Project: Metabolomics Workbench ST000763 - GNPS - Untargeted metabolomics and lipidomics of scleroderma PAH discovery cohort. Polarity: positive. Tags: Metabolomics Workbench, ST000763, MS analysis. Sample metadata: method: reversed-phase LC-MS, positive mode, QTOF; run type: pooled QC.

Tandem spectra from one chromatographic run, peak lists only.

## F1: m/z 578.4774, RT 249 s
{"productMz": [279.2310,419.3531,449.3604,461.3601,479.3723,525.4652,543.4788,561.4865], "ab": [3.8,6.7,3.8,3.6,31.1,8.4,26.3,100.0]}

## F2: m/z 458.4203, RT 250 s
{"productMz": [88.0773,88.1135,286.1762,349.3002,398.2919,423.3402,423.3895,441.3020,441.3391,441.3886,458.4230], "ab": [3.5,100.0,5.0,3.8,16.9,3.4,7.6,4.3,13.2,3.3,78.8]}

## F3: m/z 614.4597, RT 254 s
{"productMz": [88.1134,100.1120,133.0855,263.2354,281.0159,281.2451,299.2608,317.2673,415.2597,429.2361,467.3764,475.0101,551.3132,554.3835,555.1696,563.3401,579.0959,579.4479,579.4861,597.3882,597.5110,614.4558], "ab": [1.9,5.1,2.5,4.5,2.2,8.0,4.4,4.8,4.2,3.4,2.9,2.4,1.9,2.0,4.6,2.7,3.5,6.4,4.6,2.0,9.2,100.0]}

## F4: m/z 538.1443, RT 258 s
{"productMz": [207.0320,223.0636,281.0514,297.0830,299.0612,503.1083,521.1187,538.1448], "ab": [47.5,100.0,86.1,10.9,17.4,9.5,41.5,35.6]}

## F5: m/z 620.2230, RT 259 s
{"productMz": [83.0846,100.1124,272.9410,312.9681,339.2458,525.2180,533.3516,537.2477,555.2654,560.0447,560.0706,560.4669,585.3290,603.4096,620.2229], "ab": [2.4,45.4,2.5,2.2,1.5,12.6,3.8,6.3,10.3,1.4,3.3,3.3,2.0,1.7,100.0]}

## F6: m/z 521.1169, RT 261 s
{"productMz": [59.0621,207.0310,223.0632,281.0506,297.0840,299.0626,334.8612,400.9921,415.0367,460.8896,503.1023,503.1199,521.1205], "ab": [3.6,42.6,66.9,100.0,7.9,15.1,3.1,8.6,3.9,4.1,4.7,9.8,32.5]}

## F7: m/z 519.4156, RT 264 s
{"productMz": [59.0629,87.0581,100.1116,128.1160,129.0604,129.1026,129.1412,177.0524,342.0184,347.2978,361.3283,413.2669,416.0370,430.0971,432.2423,443.3532,459.3626,461.3514,486.1084,501.3481,502.1365,519.4152], "ab": [8.1,1.5,1.5,1.4,2.5,4.2,4.1,9.6,3.5,4.8,4.0,10.7,3.2,3.0,1.4,1.9,4.4,1.9,4.3,41.1,3.9,100.0]}

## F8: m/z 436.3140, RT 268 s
{"productMz": [71.0876,113.1325,149.0234,153.0538,167.0343,261.1519,279.1607,282.1801,296.1935,310.2119,323.2203,324.2229,338.2431,352.2561,362.2832,366.2695,374.2679,376.2893,380.2900,391.2847,418.3432,419.3208], "ab": [4.1,4.4,87.5,7.7,15.7,6.6,15.6,4.3,4.4,4.5,4.1,5.5,6.0,5.0,3.9,3.9,3.5,47.8,6.4,100.0,10.8,3.8]}

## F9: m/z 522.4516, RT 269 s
{"productMz": [88.0801,88.1135,132.1387,184.0716,266.9865,355.0641,360.3298,361.3226,416.2946,435.2457,435.3471,445.3738,487.3764,504.3366,522.4526], "ab": [3.3,89.8,9.0,7.1,3.3,4.7,4.1,4.8,4.1,6.6,24.4,4.9,23.3,3.0,100.0]}

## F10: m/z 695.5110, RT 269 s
{"productMz": [512.4441,580.5374,635.4610,636.4327,695.5067], "ab": [15.1,9.8,0.7,23.5,100.0]}

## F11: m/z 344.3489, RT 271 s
{"productMz": [88.1133,98.9851,152.0603,174.9928,215.0273,251.0012,251.0473,327.0078,327.0779,327.2004,344.3495], "ab": [5.4,11.4,4.9,9.8,5.9,9.9,5.6,19.9,100.0,9.7,56.7]}

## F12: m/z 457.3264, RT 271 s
{"productMz": [59.0636,88.1133,102.1280,155.0277,173.0460,285.1636,285.1709,397.2924,422.4121,440.2679,457.3325], "ab": [4.1,10.7,3.4,6.8,11.1,9.5,4.5,86.1,8.6,8.7,100.0]}

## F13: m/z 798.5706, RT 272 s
{"productMz": [149.0228,167.0326,184.0722,261.1478,279.1567,391.2836,780.5527,798.5624], "ab": [7.9,2.0,10.5,1.6,3.0,39.1,16.1,100.0]}

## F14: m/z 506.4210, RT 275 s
{"productMz": [88.0753,88.1132,116.1452,141.0598,305.2490,320.2388,377.1933,407.3385,407.3566,423.2492,433.2468,446.3826,489.3247,506.4192], "ab": [8.3,85.9,4.1,3.7,4.1,4.2,10.6,3.1,14.1,3.2,6.5,8.2,3.4,100.0]}

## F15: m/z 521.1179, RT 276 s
{"productMz": [102.1314,147.0657,207.0312,223.0604,248.9858,265.0177,281.0508,297.0793,299.0631,326.9672,341.0179,398.9307,400.9653,400.9842,415.0392,489.0579,503.1124,521.1194], "ab": [4.8,3.6,33.4,60.0,5.0,3.4,100.0,15.0,14.4,4.5,9.0,4.6,3.3,5.2,6.0,7.2,25.0,54.1]}

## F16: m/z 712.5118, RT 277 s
{"productMz": [88.1129,184.0720,555.4006,621.3093,627.4333,651.6860,652.3645,668.4400,712.5098], "ab": [10.8,5.5,0.9,1.5,8.2,2.0,3.0,7.1,100.0]}

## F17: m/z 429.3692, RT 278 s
{"productMz": [57.0750,59.0611,59.0683,88.1084,88.1163,102.1313,103.1290,147.0692,163.0354,165.0561,165.0903,167.1060,173.1338,205.1222,300.1457,324.9753,341.0183,342.2003,368.9543,383.3280,427.8656,429.3708], "ab": [3.4,2.2,2.5,3.1,3.1,3.1,2.9,8.4,12.8,2.2,49.9,2.2,2.9,10.8,3.0,6.5,17.5,2.4,2.5,2.5,4.2,100.0]}

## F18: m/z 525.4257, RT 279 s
{"productMz": [59.0629,88.1101,89.1128,100.1101,102.1261,184.0754,198.0831,210.9736,245.1530,405.2268,434.3763,462.3610,465.2562,465.3247,490.4375,507.3364,525.4274], "ab": [22.0,3.2,1.9,1.4,0.9,2.8,0.8,0.8,2.2,1.7,1.2,3.1,3.1,2.5,8.2,1.1,100.0]}

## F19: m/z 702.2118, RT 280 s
{"productMz": [147.0661,207.0330,223.0645,267.0005,281.0525,297.0836,315.0938,341.0193,355.0713,371.1026,429.0901,445.1216,463.1310,503.1089,519.1404,651.1500,667.1781,685.1887,702.2135], "ab": [3.2,7.5,27.7,20.0,32.1,19.1,6.2,45.8,94.4,100.0,80.4,72.9,4.0,3.9,7.3,4.1,25.2,5.3,83.9]}

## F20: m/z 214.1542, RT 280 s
{"productMz": [84.0819,85.0419,113.0332,127.0863,130.0926,131.0796,140.9994,153.9987,154.1301,155.0796,172.9860,197.1299,214.1544], "ab": [3.7,29.9,46.1,48.4,9.3,9.3,5.4,3.4,3.4,45.3,4.7,85.6,100.0]}

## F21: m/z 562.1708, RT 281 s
{"productMz": [389.0546,467.0974,484.1207,562.1720], "ab": [100.0,87.5,4.1,29.8]}

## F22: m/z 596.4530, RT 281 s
{"productMz": [100.1128,151.0760,175.0803,180.0839,263.2390,398.3949,399.3884,417.3743,441.3670,483.3711,483.4021,543.3977,543.4915,561.4777,561.4938,579.4129,579.5038,596.4529], "ab": [2.1,30.3,2.0,2.4,6.6,11.5,11.6,66.6,16.4,2.0,2.0,6.4,7.8,3.2,2.8,5.1,3.6,100.0]}

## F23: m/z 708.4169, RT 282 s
{"productMz": [88.1138,343.0154,345.0111,357.0689,358.0661,359.0641,360.0663,361.0674,373.0992,374.0991,375.0950,433.0897,434.0862,448.1224,449.1166,451.1143,673.1675,708.4133], "ab": [20.6,1.1,1.3,2.2,1.9,2.9,1.2,1.0,1.9,2.3,2.4,2.6,1.1,1.1,2.6,1.2,2.1,100.0]}

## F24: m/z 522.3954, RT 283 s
{"productMz": [132.1371,151.0781,165.0889,189.0832,191.1083,203.1064,205.1214,231.1387,281.0533,350.3745,355.0695,368.3884,369.1168,427.3551,435.2791,445.3651,448.3589,487.2009,487.3794,504.3839,505.4330,522.3919], "ab": [11.8,2.3,10.5,1.9,4.7,9.6,5.1,3.8,2.6,16.2,2.5,10.4,2.4,36.2,2.3,28.7,1.9,2.0,60.6,10.6,2.3,100.0]}

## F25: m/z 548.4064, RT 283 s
{"productMz": [158.1188,204.9780,376.3911,394.4057,465.1946,474.3631,488.3627,489.2560,513.4683,530.4041,548.4080], "ab": [0.7,1.1,19.6,7.7,0.9,3.3,1.2,1.5,0.6,14.2,100.0]}

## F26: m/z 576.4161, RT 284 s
{"productMz": [88.1129,186.1614,279.2290,523.4529,541.4586,559.3877,559.4713,576.4092], "ab": [6.7,4.2,14.1,30.0,26.9,3.4,100.0,49.1]}

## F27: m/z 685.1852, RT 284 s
{"productMz": [147.0656,207.0303,223.0642,266.1707,266.9957,281.0446,281.0596,297.0830,341.0092,341.0197,342.0281,355.0623,355.0808,371.0968,429.0892,430.0915,445.1180,623.4061,625.3194,644.2822,667.1938,685.1901], "ab": [4.1,11.4,16.6,5.5,5.6,14.6,5.7,9.8,10.5,26.1,10.5,14.8,5.3,33.4,67.2,7.0,47.8,11.3,8.5,20.1,8.8,100.0]}

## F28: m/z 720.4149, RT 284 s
{"productMz": [100.1133,124.9998,184.0732,185.0778,465.3400,466.3445,621.3126,702.5533,702.5855,720.4163], "ab": [5.9,4.0,96.3,16.7,7.2,4.8,8.0,3.8,4.5,100.0]}

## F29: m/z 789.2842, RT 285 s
{"productMz": [100.1108,101.1067,184.0730,337.2571,337.2693,386.2752,616.0225,702.4854,702.5114,702.5415,729.1344,729.1688,729.4277,730.4821,745.4022,771.5312,771.5703,772.5062,786.7860,789.2872], "ab": [12.1,1.4,7.2,0.9,3.7,1.4,0.6,1.9,5.0,0.6,14.5,4.6,2.5,1.9,3.2,1.3,10.0,2.6,2.0,100.0]}

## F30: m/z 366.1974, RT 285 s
{"productMz": [88.1131,181.0579,201.0476,223.1140,265.1236,278.2088,279.0940,282.1808,283.2143,324.1895,331.2419,349.2977], "ab": [53.0,12.1,10.2,9.0,5.9,4.0,100.0,7.6,3.0,6.5,3.3,16.3]}

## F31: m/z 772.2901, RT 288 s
{"productMz": [88.1096,184.0725,185.0738,201.1214,355.0690,381.3320,382.3425,414.2638,415.0469,701.2603,712.2654,712.4142,712.4387,714.5037,714.5198,719.5463,737.1917,737.2319,754.5196,754.5448,755.5521,772.2917], "ab": [10.7,100.0,10.5,5.2,12.2,18.1,22.3,7.5,5.7,4.9,4.9,7.4,4.9,15.7,12.4,5.0,7.5,5.0,10.2,7.6,7.6,18.4]}

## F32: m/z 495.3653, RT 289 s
{"productMz": [125.0595,153.0551,301.1407,365.3411,375.3269,391.3565,413.2684,417.3356,419.3510,421.3701,435.3484,495.3694], "ab": [8.5,9.3,4.0,3.1,6.3,17.5,100.0,3.5,48.2,4.1,15.7,84.9]}

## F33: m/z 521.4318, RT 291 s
{"productMz": [59.0634,88.1133,101.1143,102.1268,103.1332,149.0207,301.1862,416.3605,434.1928,434.2693,521.4297], "ab": [18.9,5.3,1.4,8.1,0.9,1.1,0.8,1.8,3.8,1.9,100.0]}

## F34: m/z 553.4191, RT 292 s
{"productMz": [59.0623,88.1120,329.2446,429.9711,553.4131], "ab": [20.4,4.8,4.3,3.3,100.0]}

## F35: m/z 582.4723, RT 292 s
{"productMz": [59.0621,88.0809,88.1126,495.3723,503.3678,519.3870,546.5051,547.4393,547.4923], "ab": [36.3,8.1,98.1,19.1,9.6,6.5,13.4,13.4,100.0]}

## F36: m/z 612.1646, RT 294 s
{"productMz": [207.0311,223.0623,266.9980,281.0511,297.0833,299.0637,355.0693,371.1024,373.0822,433.3958,595.1376,612.1611], "ab": [10.7,20.0,14.1,90.6,38.1,11.0,100.0,38.6,6.6,3.2,23.5,91.6]}

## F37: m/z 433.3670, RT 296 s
{"productMz": [57.0735,69.0716,71.0874,85.1031,85.1113,120.0892,125.0609,141.1660,149.0221,151.0701,155.0694,159.1170,167.0707,191.1054,205.1161,289.1773,293.1788,307.1836,350.2028,415.3584,433.3645], "ab": [1.4,5.2,9.4,4.6,1.7,2.6,4.0,2.1,16.6,4.4,39.5,1.5,4.7,5.0,1.7,2.0,3.1,2.1,5.6,14.9,100.0]}

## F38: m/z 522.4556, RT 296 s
{"productMz": [59.0627,60.0624,60.0877,88.1086,88.1174,100.1104,132.1379,177.0963,184.0737,416.3775,417.3681,423.3525,435.2755,435.3844,445.3621,463.3849,504.4532,505.3761,505.4030,505.4221], "ab": [100.0,10.3,3.5,4.9,6.0,13.0,43.6,9.7,3.7,7.4,5.6,17.7,3.8,7.6,28.7,23.4,4.1,4.1,6.1,6.1]}

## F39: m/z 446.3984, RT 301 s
{"productMz": [137.0959,139.0743,163.1445,165.0901,177.0894,193.0851,205.1224,231.1428,289.2858,290.2926,307.2999,308.3005,410.3420,418.3736,428.3863,429.3711], "ab": [3.7,12.7,3.6,100.0,4.2,3.4,5.2,3.7,4.8,9.5,3.2,13.6,3.9,7.5,59.5,54.6]}

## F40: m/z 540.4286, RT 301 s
{"productMz": [88.1139,100.1106,207.0318,221.0819,239.0908,266.9906,267.0090,282.0612,343.0134,355.0705,357.0674,358.0776,431.0804,431.1068,433.1106,445.3727,480.5062], "ab": [9.2,14.2,10.6,11.0,7.6,4.0,12.1,18.6,9.1,90.4,100.0,9.3,50.4,12.8,10.2,15.6,10.8]}

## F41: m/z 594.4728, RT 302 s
{"productMz": [83.0900,100.1119,104.1058,181.0901,184.0748,397.3780,403.3469,413.2574,414.2608,421.3658,445.3706,459.3762,463.3809,477.3981,495.3582,531.4825,541.4677,559.4766,559.5046,577.4860,577.5122,594.4716], "ab": [2.1,29.6,1.0,1.1,1.9,3.3,3.5,1.6,1.2,2.0,7.4,1.3,11.1,5.9,1.8,1.4,0.9,2.4,2.4,1.4,2.2,100.0]}

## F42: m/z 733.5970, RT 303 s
{"productMz": [184.0730,675.5411,733.5928], "ab": [28.2,100.0,16.5]}

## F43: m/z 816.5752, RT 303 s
{"productMz": [184.0725,474.4658,729.5312,756.5486,758.5637,786.4868,798.5563,799.5416,816.5721], "ab": [10.6,0.8,4.3,5.1,10.2,0.8,2.5,0.6,100.0]}

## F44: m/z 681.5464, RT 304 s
{"productMz": [468.4779,474.4687,492.4771,498.4825,622.4766,681.5522], "ab": [1.9,1.0,1.2,13.2,30.0,100.0]}

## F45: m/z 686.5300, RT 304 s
{"productMz": [184.0735,492.4771,514.4632,638.4545,675.5426,686.5265], "ab": [31.0,3.7,20.5,32.8,100.0,34.3]}

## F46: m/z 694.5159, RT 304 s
{"productMz": [184.0728,280.2668,346.0165,448.7810,474.4707,492.4778,579.5339,628.3875,654.4191,664.9818,665.4965,694.5171], "ab": [1.0,1.6,0.6,1.6,7.4,6.8,15.8,1.2,2.5,5.7,1.0,100.0]}

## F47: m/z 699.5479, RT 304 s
{"productMz": [184.0737,514.4633,515.4619,516.4660,639.4547,640.4583], "ab": [3.5,8.2,17.0,47.8,18.8,100.0]}

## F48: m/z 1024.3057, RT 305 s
{"productMz": [184.0736,638.4547,639.4373,639.4557,675.5011,675.5403,675.5883,676.5482,687.0393,687.5074,697.5262,697.5710,698.4893,698.5204,778.5434,990.4540,1006.6767,1024.3008], "ab": [17.9,17.3,5.9,3.0,4.1,86.3,4.6,54.7,11.2,4.1,78.3,3.1,3.1,32.2,4.4,4.9,3.7,100.0]}

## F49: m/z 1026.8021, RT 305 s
{"productMz": [498.4797,638.4540,681.5562,697.5246,698.5224,699.5369,1026.7975], "ab": [3.2,12.3,24.3,100.0,15.5,5.7,82.8]}

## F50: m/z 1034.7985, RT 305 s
{"productMz": [514.4553,638.4501,697.5258,698.5291,1034.7899], "ab": [4.2,17.6,100.0,6.8,65.1]}

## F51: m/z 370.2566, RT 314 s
{"productMz": [86.0977,88.1123,118.9185,119.0860,136.9310,162.9463,184.0750,222.0185,240.0329,262.2524,283.2248,294.2080,301.1750,352.2416,353.2123,353.3340,355.2520,361.2534,370.2566], "ab": [1.7,1.0,1.3,0.9,2.5,27.2,1.8,7.3,3.9,19.2,1.5,1.9,1.5,2.4,2.0,3.5,1.8,24.0,100.0]}

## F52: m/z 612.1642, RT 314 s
{"productMz": [207.0321,223.0638,266.9993,281.0510,297.0825,299.0613,355.0700,371.1010,373.0812,595.1365,612.1609], "ab": [14.9,27.8,6.1,100.0,60.6,9.9,84.3,5.5,7.6,28.2,60.0]}

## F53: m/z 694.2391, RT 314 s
{"productMz": [55.0565,83.0855,100.1122,407.2564,579.5365,634.0664,634.0878,634.1605,694.2416], "ab": [1.8,1.3,29.9,1.7,28.5,1.4,2.6,1.4,100.0]}

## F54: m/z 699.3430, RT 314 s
{"productMz": [100.1195,184.0719,516.4604,540.4818,595.1738,617.1271,639.1461,639.1744,640.4528,657.1876,682.1819,682.4695], "ab": [31.0,100.0,80.5,61.8,21.6,82.5,72.8,72.8,44.8,45.4,34.7,34.7]}

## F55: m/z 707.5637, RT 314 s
{"productMz": [494.4826,500.4842,524.4998,648.4916,707.5646], "ab": [1.0,1.7,13.4,20.1,100.0]}

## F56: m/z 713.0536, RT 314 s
{"productMz": [184.0726,185.0775,500.4941,540.4711,541.4796,664.4678,665.4692,678.2139,701.5560,702.5582,713.0440], "ab": [48.3,5.1,4.0,16.9,18.2,29.5,25.9,4.3,93.5,100.0,43.0]}

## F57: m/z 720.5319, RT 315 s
{"productMz": [184.0730,262.2507,280.2661,346.0108,391.2845,461.7945,500.4864,501.4812,518.4937,519.4869,680.4185,680.4502,681.9737,690.9938,691.4866,695.4852,718.2258,720.5312], "ab": [4.3,0.6,0.9,0.6,0.6,0.6,6.9,0.8,8.0,0.6,0.8,1.2,0.6,4.9,1.5,0.7,1.0,100.0]}

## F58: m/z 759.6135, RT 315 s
{"productMz": [184.0726,701.5582,759.6068], "ab": [24.5,100.0,22.6]}

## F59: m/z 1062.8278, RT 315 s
{"productMz": [184.0723,540.4813,664.4674,701.5594,723.5390,724.5545,1062.8130], "ab": [12.4,7.7,15.9,100.0,84.8,12.8,94.1]}

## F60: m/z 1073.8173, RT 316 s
{"productMz": [540.4781,664.4677,723.5407,724.5499,1073.8162], "ab": [4.5,13.6,100.0,9.6,68.3]}

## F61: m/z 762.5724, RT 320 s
{"productMz": [184.0730,704.5203,762.5735], "ab": [14.3,100.0,40.5]}

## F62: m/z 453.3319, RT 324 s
{"productMz": [85.0998,102.1289,187.0352,205.1160,210.1822,239.1442,352.3533,354.3591,354.3857,393.2251,417.3659,435.3814,436.3671,453.3305], "ab": [0.8,1.9,26.1,1.1,1.2,2.5,1.5,1.5,1.5,3.6,0.8,9.9,2.1,100.0]}

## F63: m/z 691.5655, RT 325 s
{"productMz": [184.0731,185.0759,186.0769,673.5527,691.5623], "ab": [40.8,14.2,6.5,2.1,100.0]}
